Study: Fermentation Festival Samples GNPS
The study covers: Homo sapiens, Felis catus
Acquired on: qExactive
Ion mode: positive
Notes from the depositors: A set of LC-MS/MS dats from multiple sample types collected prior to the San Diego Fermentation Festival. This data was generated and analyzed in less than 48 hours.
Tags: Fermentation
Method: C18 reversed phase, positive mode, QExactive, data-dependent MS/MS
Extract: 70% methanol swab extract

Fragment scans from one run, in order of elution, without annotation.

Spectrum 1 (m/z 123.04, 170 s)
above 40% of base peak: 105.0338

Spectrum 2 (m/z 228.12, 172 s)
above 40% of base peak: 149.0596
10-40%: 105.0338, 223.0753
below 10%: 122.1048, 164.1147, 205.0643

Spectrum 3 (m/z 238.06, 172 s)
above 40% of base peak: 215.0390
10-40%: 105.0338, 116.9662, 139.9819
below 10%: 149.0595, 154.9814, 197.0281

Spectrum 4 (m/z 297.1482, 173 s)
above 40% of base peak: 107.0494, 133.0647, 237.0906
10-40%: 199.0751, 211.0752, 223.0750, 279.1367
below 10%: 105.0702, 131.0492, 225.0903

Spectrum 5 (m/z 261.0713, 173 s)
above 40% of base peak: 238.0550
10-40%: 116.9663, 139.9820, 215.0390
below 10%: 197.0280

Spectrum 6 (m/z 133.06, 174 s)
above 40% of base peak: 105.0701
below 10%: 103.0543, 115.0544

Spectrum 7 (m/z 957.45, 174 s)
above 40% of base peak: 107.0494
10-40%: 133.0647, 147.0803, 187.1116, 281.1531
below 10%: 161.0959

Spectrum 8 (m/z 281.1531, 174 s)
above 40% of base peak: 107.0493, 133.0647
10-40%: 147.0802, 161.0959, 187.1115
below 10%: 121.0649, 145.0645, 173.0954

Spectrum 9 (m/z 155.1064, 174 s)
above 40% of base peak: 109.1014
10-40%: 111.0806, 113.9638, 119.0855, 137.0961, 155.1065
below 10%: 107.0858, 127.1120, 131.9741, 140.0466

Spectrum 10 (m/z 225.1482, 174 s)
above 40% of base peak: 105.0338, 149.0958, 207.1377, 225.1476
10-40%: 111.0806, 119.0854, 133.1011, 139.0751, 147.1168, 189.1271

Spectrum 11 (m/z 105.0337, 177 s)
above 40% of base peak: 105.0338
below 10%: 103.0545

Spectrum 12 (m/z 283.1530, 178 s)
above 40% of base peak: 107.0494, 223.1321, 265.1425, 283.1507
10-40%: 163.1111, 165.0906, 181.0493, 183.1015, 205.1217, 247.1325

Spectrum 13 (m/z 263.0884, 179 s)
above 40% of base peak: 231.0624, 263.0885
below 10%: 135.0804, 192.1103, 228.1310

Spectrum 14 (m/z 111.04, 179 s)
above 40% of base peak: 111.0444, 111.0807

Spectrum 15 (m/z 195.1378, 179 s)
above 40% of base peak: 107.0857, 119.0856, 135.1167, 137.0960, 159.1166, 177.1272
10-40%: 109.0651, 133.1013, 135.0806, 195.1374

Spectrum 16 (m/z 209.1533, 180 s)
above 40% of base peak: 107.0858, 109.1014, 111.0442, 111.0807, 121.1012, 133.1011, 135.1166, 149.0596, 153.0908, 163.1114

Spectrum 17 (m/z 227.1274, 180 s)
above 40% of base peak: 121.0284, 163.1114
10-40%: 111.0442, 121.1012, 135.1166, 145.1009, 153.1271, 165.0544, 181.1220, 227.1271

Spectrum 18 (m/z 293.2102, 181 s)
above 40% of base peak: 107.0857, 109.1014, 119.0856, 123.0805, 125.0961, 127.1117, 133.1011, 135.1167, 147.1167, 153.0909

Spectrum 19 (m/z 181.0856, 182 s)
above 40% of base peak: 105.0337, 123.0441
10-40%: 121.1013, 135.0804, 163.0752, 163.1115, 181.0854
below 10%: 121.0648, 135.1166, 139.9819

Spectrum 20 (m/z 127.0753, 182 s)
above 40% of base peak: 109.0650, 109.1014, 127.0754
below 10%: 109.0284, 116.9660

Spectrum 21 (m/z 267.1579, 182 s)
above 40% of base peak: 267.1562
10-40%: 121.1014, 123.0803, 135.0802, 151.0748, 166.0619, 179.1067, 191.1066, 231.1381, 249.1474

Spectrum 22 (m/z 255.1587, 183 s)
above 40% of base peak: 149.0595, 169.0856
10-40%: 105.0337, 121.0285, 123.0804, 141.0908, 209.1532
below 10%: 151.0752, 179.0701, 255.1563

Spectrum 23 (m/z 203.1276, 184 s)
above 40% of base peak: 121.1012, 139.1115
10-40%: 138.9862, 203.1273
below 10%: 105.0700, 107.0858, 111.1171, 145.1010, 149.0955, 185.1169

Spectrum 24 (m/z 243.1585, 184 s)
above 40% of base peak: 123.1168, 133.1011, 139.1117, 165.1273, 173.1325
10-40%: 107.0858, 121.1013, 123.0805, 191.1426, 209.1530

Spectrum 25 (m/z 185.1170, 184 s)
above 40% of base peak: 121.1012, 139.1116
10-40%: 107.0859, 111.1170, 149.0959, 153.0546, 167.1066, 185.1154
below 10%: 125.0598, 131.0853

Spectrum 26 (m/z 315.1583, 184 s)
above 40% of base peak: 107.0494, 133.0647
10-40%: 149.0595, 211.0750, 279.1371
below 10%: 105.0698, 109.0652, 121.0648, 225.0905, 237.0902

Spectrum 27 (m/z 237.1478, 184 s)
above 40% of base peak: 139.0751, 151.0752, 219.1372, 237.1473
10-40%: 109.0648, 127.1115, 149.0959, 152.0471, 159.1168, 191.1426

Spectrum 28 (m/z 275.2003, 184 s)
above 40% of base peak: 107.0858, 109.1012, 119.0858, 123.0805, 133.1012, 135.0802, 147.1166, 149.0959, 189.1272, 275.2003

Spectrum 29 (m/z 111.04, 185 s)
above 40% of base peak: 111.0805
10-40%: 111.0443

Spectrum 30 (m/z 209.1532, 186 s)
above 40% of base peak: 107.0857, 133.1011, 139.1115, 151.1115, 153.0907, 209.1532
10-40%: 109.1013, 121.1011, 149.0595, 191.1428

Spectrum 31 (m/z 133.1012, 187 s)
above 40% of base peak: 105.0701, 133.1010
below 10%: 103.0544, 115.0543, 131.0852

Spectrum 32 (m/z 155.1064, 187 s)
above 40% of base peak: 109.1014
10-40%: 113.0599, 113.9638, 119.0856, 127.1118, 137.0959, 155.1064
below 10%: 101.0601, 109.0653, 131.9741

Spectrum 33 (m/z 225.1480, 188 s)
above 40% of base peak: 155.1064, 207.1376, 225.1478
10-40%: 107.0858, 109.0650, 123.0805, 123.1169, 133.1010, 140.0828, 149.0959

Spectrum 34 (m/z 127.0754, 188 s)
above 40% of base peak: 109.1014, 127.0754
10-40%: 109.0648
below 10%: 109.0286, 116.9667

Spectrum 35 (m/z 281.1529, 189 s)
above 40% of base peak: 107.0493, 133.0647, 187.1115
10-40%: 147.0802, 161.0959
below 10%: 121.0648, 145.0646, 173.0959, 281.1509

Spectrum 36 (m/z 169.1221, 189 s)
above 40% of base peak: 123.1168, 141.1272
10-40%: 105.0701, 107.0858, 109.1014, 111.0806, 133.1011, 151.1116, 169.1222
below 10%: 109.0647

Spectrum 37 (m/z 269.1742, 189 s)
above 40% of base peak: 123.0805, 183.1013, 233.1530
10-40%: 107.0858, 119.0855, 127.1116, 137.0959, 165.0908, 170.0570, 251.1634

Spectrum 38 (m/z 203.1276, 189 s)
above 40% of base peak: 121.1013, 139.1116
10-40%: 111.1170, 149.0959, 203.1271
below 10%: 107.0855, 131.0858, 167.1063, 185.1166

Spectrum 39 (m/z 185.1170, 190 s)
above 40% of base peak: 121.1013, 139.1116
10-40%: 107.0858, 111.1171
below 10%: 101.0603, 105.0699, 131.0855, 149.0961, 167.1066, 185.1158

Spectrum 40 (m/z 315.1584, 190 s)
above 40% of base peak: 107.0494, 133.0647
below 10%: 105.0701, 121.0648, 125.0959, 149.0596

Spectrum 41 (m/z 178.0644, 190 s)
above 40% of base peak: 107.0494, 119.0492
10-40%: 154.9688
below 10%: 108.0526, 150.0264, 154.9414, 163.0063, 169.0583, 172.9530, 178.0637

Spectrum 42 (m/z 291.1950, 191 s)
above 40% of base peak: 107.0857, 119.0855, 133.1013, 135.0803, 137.0960, 145.1011, 147.1168, 163.1116, 215.1427, 273.1842

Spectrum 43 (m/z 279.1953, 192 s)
above 40% of base peak: 149.0231
10-40%: 107.0856, 109.0650, 125.0958, 127.1116, 175.1114
below 10%: 111.0808, 133.1011, 155.1061, 163.1112

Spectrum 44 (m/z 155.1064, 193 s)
above 40% of base peak: 109.1014
10-40%: 113.0600, 113.9638, 119.0856, 127.1117, 137.0960, 155.1064
below 10%: 101.0599, 109.0646, 111.0808

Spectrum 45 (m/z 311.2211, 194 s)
above 40% of base peak: 107.0858, 123.0805, 125.0961, 127.1117, 155.1064, 165.1272, 175.1479, 189.1271, 193.1586, 275.2002

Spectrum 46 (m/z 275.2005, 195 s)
above 40% of base peak: 133.1014, 147.1162, 189.1271, 275.2000
10-40%: 105.0702, 109.1013, 119.0854, 145.1008, 159.1165, 257.1903

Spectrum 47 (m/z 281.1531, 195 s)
above 40% of base peak: 211.0750
10-40%: 107.0493, 127.1117, 177.0907, 195.1012, 197.0594, 199.0750, 225.0906
below 10%: 155.1065, 239.1062

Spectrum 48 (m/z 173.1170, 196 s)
above 40% of base peak: 109.1014, 137.0959, 155.1064
10-40%: 113.0599, 119.0856, 127.1118
below 10%: 101.0602, 122.0191, 131.0853, 150.0142

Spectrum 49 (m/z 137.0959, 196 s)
above 40% of base peak: 109.1014, 137.0960
10-40%: 109.0650, 119.0856
below 10%: 107.0854, 117.0699, 119.0493, 122.0364

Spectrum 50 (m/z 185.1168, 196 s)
above 40% of base peak: 107.0856, 121.1012, 139.1114, 167.1067, 185.1155
10-40%: 107.0494, 109.1014, 125.0962, 149.0959, 149.1325

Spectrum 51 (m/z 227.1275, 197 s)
above 40% of base peak: 135.1167, 163.1115, 227.1273
10-40%: 107.0857, 121.1012, 145.1009, 181.1220
below 10%: 107.0492, 109.1014, 119.0856

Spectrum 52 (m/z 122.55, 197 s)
above 40% of base peak: 116.9663
10-40%: 100.0248, 117.9662
below 10%: 105.0335, 105.0695, 112.1323, 113.9678

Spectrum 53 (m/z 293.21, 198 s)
above 40% of base peak: 105.0701, 107.0857, 123.0804, 125.0961, 127.1116, 149.0959, 175.1479, 189.1270, 275.2002, 293.2099

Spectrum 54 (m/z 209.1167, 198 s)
above 40% of base peak: 107.0857, 135.1167, 145.1009, 163.1114
10-40%: 119.0857, 121.0648, 121.1012, 133.1011, 149.0596, 153.0907

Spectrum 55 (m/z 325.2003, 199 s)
above 40% of base peak: 107.0493, 131.0490, 289.1792, 325.1978
10-40%: 109.0648, 113.0600, 119.0855, 123.0805, 137.0959, 307.1902

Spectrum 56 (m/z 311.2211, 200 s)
above 40% of base peak: 107.0857, 109.1014, 123.0805, 125.0961, 127.1118, 155.1064, 175.1480, 189.1272, 193.1586
10-40%: 275.2003

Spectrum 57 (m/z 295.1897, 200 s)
above 40% of base peak: 209.1169
10-40%: 121.1012, 125.0597, 127.1117, 163.1115, 181.1220, 191.1063
below 10%: 155.1064, 277.1795, 295.1874

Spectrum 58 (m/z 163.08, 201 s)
above 40% of base peak: 105.0337, 139.9820
10-40%: 116.9663

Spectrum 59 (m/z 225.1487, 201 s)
above 40% of base peak: 107.0857, 113.0001, 121.1010, 123.0802, 149.0959, 155.1064, 207.1377, 225.1473
10-40%: 184.0931, 189.1271

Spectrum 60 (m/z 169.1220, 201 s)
above 40% of base peak: 107.0858, 109.1014, 111.0807, 123.1169, 133.1013, 151.1117, 169.1220
10-40%: 105.0703, 109.0650, 127.1116

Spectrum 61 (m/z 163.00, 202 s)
above 40% of base peak: 105.0338
10-40%: 139.9820
below 10%: 116.9663

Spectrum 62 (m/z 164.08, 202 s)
above 40% of base peak: 105.0337, 106.0371, 164.0786
10-40%: 140.9818
below 10%: 116.9662, 117.9662, 139.9818

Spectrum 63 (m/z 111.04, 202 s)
above 40% of base peak: 111.0806
10-40%: 111.0444

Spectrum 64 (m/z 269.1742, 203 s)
above 40% of base peak: 105.0701, 107.0858, 121.1012, 131.0853, 133.1010, 149.0958, 149.1322, 159.1166, 177.1271, 269.1732

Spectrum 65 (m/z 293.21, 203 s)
above 40% of base peak: 105.0701, 107.0857, 123.0805, 125.0961, 127.1118, 149.0960, 155.1063, 175.1477, 189.1271, 193.1583

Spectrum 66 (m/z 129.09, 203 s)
above 40% of base peak: 129.0909
10-40%: 111.0805
below 10%: 101.0600, 111.0447, 111.9687

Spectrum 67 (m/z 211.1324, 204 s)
above 40% of base peak: 107.0857, 119.0856, 125.0961, 133.1011, 135.1167, 147.1167, 149.0595, 175.1117, 175.1479, 193.1221

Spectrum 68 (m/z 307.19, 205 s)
above 40% of base peak: 307.1869
10-40%: 289.1790
below 10%: 107.0858, 119.0858, 121.0648, 123.0805, 135.0805, 149.0962, 163.1115, 181.0495

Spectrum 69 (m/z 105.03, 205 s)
above 40% of base peak: 105.0338
below 10%: 103.0544

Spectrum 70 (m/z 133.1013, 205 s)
above 40% of base peak: 105.0702, 133.1011
below 10%: 131.0854

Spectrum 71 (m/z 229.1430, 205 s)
above 40% of base peak: 109.1014, 147.1165, 165.1272, 229.1423
10-40%: 119.0856, 123.1169, 157.1011, 173.1170, 175.1114, 193.1222

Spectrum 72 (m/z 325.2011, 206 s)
above 40% of base peak: 325.1980
10-40%: 107.0858, 109.0646, 121.0647, 123.0806, 125.0960, 135.0802, 149.0960, 289.1787, 307.1887

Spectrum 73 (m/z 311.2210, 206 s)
above 40% of base peak: 125.0961
10-40%: 107.0858, 109.1015, 127.1117, 155.1065, 181.1222, 189.1272
below 10%: 175.1482, 193.1585, 275.2003

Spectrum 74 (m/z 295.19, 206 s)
above 40% of base peak: 209.1169
10-40%: 121.1011, 125.0597, 127.1117, 131.0491, 163.1114, 181.1221, 191.1064, 211.0753, 253.1215

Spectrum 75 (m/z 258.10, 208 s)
above 40% of base peak: 105.0338, 197.0119
10-40%: 179.0012, 191.0586, 215.0224
below 10%: 133.0172, 163.0753, 209.0687, 237.0429, 258.1003

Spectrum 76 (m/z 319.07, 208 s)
above 40% of base peak: 261.0232
10-40%: 105.0336, 220.9921, 243.0127

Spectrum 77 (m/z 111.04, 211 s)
above 40% of base peak: 111.0441, 111.0806

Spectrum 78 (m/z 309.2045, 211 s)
above 40% of base peak: 309.2025
10-40%: 123.0805, 163.1114, 205.1220, 223.1324, 291.1945
below 10%: 109.0649, 127.1117, 229.0280, 273.1848

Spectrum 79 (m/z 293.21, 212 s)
above 40% of base peak: 107.0858, 133.1011, 275.1997
10-40%: 105.0701, 109.1014, 119.0857, 145.1008, 147.1166, 149.0959, 163.1116

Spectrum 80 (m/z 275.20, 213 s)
above 40% of base peak: 133.1011, 275.2001
10-40%: 105.0701, 107.0859, 119.0856, 145.1008, 147.1166, 159.1167, 252.0705, 257.1897

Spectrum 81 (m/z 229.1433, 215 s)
above 40% of base peak: 109.1014
10-40%: 155.1063, 173.1170, 229.1428
below 10%: 111.0807, 119.0856, 137.0959

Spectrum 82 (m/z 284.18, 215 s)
above 40% of base peak: 105.0337, 163.0751
10-40%: 106.0370, 197.0119, 244.0632
below 10%: 117.0907, 215.0216, 220.9918, 243.0119, 248.1728

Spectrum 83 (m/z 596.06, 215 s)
above 40% of base peak: 133.0860, 538.3061
10-40%: 184.0739, 479.5675, 480.2606, 537.3081, 578.3392

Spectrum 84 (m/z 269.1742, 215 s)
above 40% of base peak: 107.0857, 121.1012, 133.1010, 149.1322, 159.1166, 177.1271, 269.1741
10-40%: 117.0700, 131.0854, 135.1167

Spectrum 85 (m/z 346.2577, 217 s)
above 40% of base peak: 107.0857, 109.1014, 133.1011, 149.1323, 155.1063, 159.1166, 173.1170, 195.1377, 275.2000
10-40%: 125.0961

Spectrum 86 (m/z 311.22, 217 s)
above 40% of base peak: 107.0858, 125.0960, 133.1011, 275.1999
10-40%: 109.1014, 119.0855, 121.1012, 145.1011, 163.1114, 293.2101

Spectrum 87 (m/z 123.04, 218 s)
above 40% of base peak: 105.0337

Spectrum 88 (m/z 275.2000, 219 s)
above 40% of base peak: 133.1011, 275.2002
10-40%: 105.0702, 119.0856, 131.0854, 145.1009, 147.1164, 159.1167, 239.1793, 257.1894

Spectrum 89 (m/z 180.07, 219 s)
above 40% of base peak: 105.0337
10-40%: 173.0482
below 10%: 106.0371, 112.9911, 115.0066, 131.0015, 133.0171

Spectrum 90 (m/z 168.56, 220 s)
above 40% of base peak: 105.0337
below 10%: 106.0369, 112.9911, 115.0066, 131.0015, 133.0171

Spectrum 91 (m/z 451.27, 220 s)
above 40% of base peak: 451.2673
10-40%: 251.1249, 309.1664, 335.1822
below 10%: 291.1556, 293.1365, 349.1995, 377.1924, 393.2250, 433.2567

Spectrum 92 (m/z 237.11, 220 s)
above 40% of base peak: 105.0337, 163.0751
10-40%: 115.0755

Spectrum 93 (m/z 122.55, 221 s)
above 40% of base peak: 105.0338, 116.9662
10-40%: 100.0247, 117.9661

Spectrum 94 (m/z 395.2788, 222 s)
above 40% of base peak: 107.0857, 125.0961, 127.1117, 133.1008, 153.0909, 155.1066, 171.1165, 209.1167, 395.2838
10-40%: 165.0907

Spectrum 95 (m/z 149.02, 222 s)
above 40% of base peak: 105.0338
10-40%: 149.0233
below 10%: 107.0857, 121.0285

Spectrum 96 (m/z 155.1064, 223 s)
above 40% of base peak: 109.1014
10-40%: 113.9638, 137.0960
below 10%: 155.1064

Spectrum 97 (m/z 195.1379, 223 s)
above 40% of base peak: 107.0857, 133.1010, 135.1167, 149.1322, 159.1166, 177.1271, 195.1376
10-40%: 117.0699, 121.1012, 131.0854

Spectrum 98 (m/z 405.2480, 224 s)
above 40% of base peak: 125.0961, 189.1119, 217.1431
10-40%: 107.0858, 143.1065, 171.1013, 227.1273, 245.1378, 369.2272, 387.2381

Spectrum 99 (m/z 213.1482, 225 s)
above 40% of base peak: 107.0858, 121.1013, 133.1011, 135.1167, 149.1324, 159.1166
10-40%: 111.0807, 117.0700, 131.0855, 177.1273

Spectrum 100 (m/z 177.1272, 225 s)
above 40% of base peak: 159.1167, 177.1272
10-40%: 117.0700, 131.0854, 133.1011, 149.1324
below 10%: 107.0858, 121.1012, 135.1168, 149.0232
